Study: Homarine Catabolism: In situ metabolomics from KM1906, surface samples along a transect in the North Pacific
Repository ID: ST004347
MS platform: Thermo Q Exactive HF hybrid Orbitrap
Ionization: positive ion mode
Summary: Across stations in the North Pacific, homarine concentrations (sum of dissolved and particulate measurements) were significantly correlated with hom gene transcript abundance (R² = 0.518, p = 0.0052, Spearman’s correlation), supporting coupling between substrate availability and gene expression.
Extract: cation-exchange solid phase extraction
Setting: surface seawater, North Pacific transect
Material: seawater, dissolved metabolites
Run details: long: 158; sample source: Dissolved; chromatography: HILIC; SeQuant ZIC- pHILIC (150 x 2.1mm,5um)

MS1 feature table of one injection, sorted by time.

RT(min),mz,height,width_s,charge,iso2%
21.56,226.936,2.2e4,126,-,-
21.56,198.944,1.7e4,90,-,-
21.56,352.909,1.6e4,6,-,-
21.58,184.920,2.2e4,43,-,-
21.58,195.138,1.6e4,9,-,-
21.60,313.996,2.4e4,23,-,-
21.60,176.961,1.9e4,51,-,-
21.60,117.066,1.8e4,12,-,-
21.60,179.010,1.5e4,34,-,-
21.61,167.107,3.6e4,116,-,-
21.61,197.154,1.7e4,48,-,-
21.63,240.918,7.1e4,178,-,-
21.63,378.862,2.9e4,82,-,-
21.63,321.914,2.5e4,42,-,-
21.63,221.017,1.8e4,21,-,-
21.63,333.056,1.7e4,69,-,-
21.63,526.884,1.6e4,26,-,-
21.64,279.159,6.4e4,843,-,-
21.64,275.928,3.1e4,135,-,-
21.64,180.102,1.7e4,7,-,-
21.64,353.906,1.6e4,8,-,-
21.66,268.893,7.2e4,126,-,-
21.66,289.249,1.7e4,20,-,-
21.66,392.960,1.6e4,8,-,-
21.66,552.871,1.6e4,7,-,-
21.69,274.910,6.4e4,62,-,-
21.69,266.915,1.6e4,27,-,-
21.70,356.880,4.7e4,235,-,-
21.70,242.907,3.8e4,136,-,-
21.70,119.040,3.1e4,99,-,-
21.70,106.065,1.8e4,10,-,-
21.70,215.164,1.7e4,15,-,-
21.70,475.893,1.7e4,22,-,-
21.70,118.089,1.6e4,15,-,-
21.70,166.064,1.5e4,28,-,-
21.72,170.027,8.4e4,482,-,-
21.72,452.881,6.4e4,118,1,-
21.72,277.098,4.2e4,58,-,-
21.72,536.863,2.2e4,86,-,-
21.72,226.904,2.1e4,36,-,-
21.72,314.886,2.0e4,92,-,-
21.72,336.326,1.6e4,26,-,-
21.74,186.944,6.1e4,126,-,-
21.74,276.921,2.0e4,11,-,-
21.74,100.025,1.7e4,27,-,-
21.74,173.081,1.6e4,19,-,-
21.75,422.869,5.3e4,239,-,-
21.75,250.892,2.5e4,45,-,-
21.75,127.087,2.3e4,30,-,-
21.75,322.867,2.1e4,28,-,-
21.75,302.881,1.7e4,33,-,-
21.78,120.972,4.7e4,67,-,-
21.78,230.140,1.7e4,14,-,-
21.78,143.154,1.6e4,13,-,-
21.80,106.087,4.9e4,145,-,-
21.80,296.918,4.2e4,49,-,-
21.80,250.051,3.5e4,157,-,-
21.80,246.099,3.3e4,32,-,-
21.80,318.900,2.8e4,16,-,-
21.80,340.882,2.6e4,36,-,-
21.80,358.918,2.2e4,31,-,-
21.80,130.958,2.1e4,59,-,-
21.80,252.928,1.8e4,28,-,-
21.81,89.108,4.3e4,246,-,-
21.81,124.041,2.3e4,45,-,-
21.81,130.061,2.3e4,31,-,-
21.81,273.960,1.9e4,27,-,-
21.81,239.932,1.7e4,38,-,-
21.81,304.937,1.6e4,12,-,-
21.83,300.885,6.7e4,232,-,-
21.84,418.893,3.5e4,72,-,-
21.84,141.139,1.7e4,26,-,-
21.86,202.933,3.3e4,77,-,-
21.86,129.957,2.9e4,36,-,-
21.86,211.170,1.7e4,23,-,-
21.86,200.968,1.6e4,43,-,-
21.88,136.950,6.2e4,23,-,-
21.88,77.039,5.5e4,40,-,-
21.88,252.045,3.4e4,62,-,-
21.88,308.886,2.4e4,50,-,-
21.88,479.863,2.2e4,15,-,-
21.89,230.085,6.9e4,8,-,-
21.89,260.151,5.3e4,28,-,-
21.89,124.097,2.7e4,47,-,-
21.89,101.035,2.5e4,139,-,-
21.89,266.915,2.2e4,4,-,-
21.89,232.114,2.2e4,93,-,-
21.89,157.122,2.1e4,74,-,-
21.89,275.142,2.0e4,9,-,-
21.91,311.945,2.0e4,140,-,-
21.91,212.165,1.8e4,71,-,-
21.92,374.903,4.5e4,82,-,-
21.92,367.094,1.5e4,5,-,-
21.94,186.912,4.2e4,57,-,-
21.94,496.872,1.9e4,28,-,-
21.94,136.062,1.9e4,30,-,-
21.94,294.972,1.8e4,11,-,-
21.94,149.117,1.5e4,4,-,-
